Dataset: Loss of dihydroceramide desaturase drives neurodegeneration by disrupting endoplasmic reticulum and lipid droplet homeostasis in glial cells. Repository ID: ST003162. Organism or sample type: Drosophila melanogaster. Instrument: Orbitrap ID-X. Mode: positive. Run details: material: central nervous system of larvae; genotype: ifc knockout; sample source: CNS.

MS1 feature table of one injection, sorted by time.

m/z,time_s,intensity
581.908,942,4.4e4
988.496,942,4.2e4
889.664,942,2.6e5
964.507,942,1.9e5
876.652,942,1.3e5
758.517,942,9.6e4
854.489,942,7.7e4
731.541,942,7.6e4
834.514,942,6.8e4
861.633,942,5.6e4
197.135,942,5.4e4
826.492,943,2.4e5
694.519,943,1.0e5
1217.775,943,6.9e4
1482.053,943,6.9e4
758.483,943,5.1e4
1470.049,943,5.0e4
750.445,943,5.0e4
197.138,943,4.9e4
1072.833,943,4.7e4
840.656,943,1.3e5
1478.544,943,7.5e4
845.602,943,4.6e4
837.597,943,4.2e4
1114.740,943,4.0e4
767.562,943,1.1e5
605.541,943,6.8e4
1489.032,943,5.0e4
877.655,943,4.5e4
1002.454,943,4.0e4
1280.891,944,2.9e5
1294.906,944,1.5e5
774.459,944,1.5e5
577.519,944,1.0e5
1231.741,944,1.0e5
756.554,944,7.6e4
1441.018,944,5.6e4
226.180,944,5.1e4
795.593,944,5.0e4
1401.987,944,2.4e5
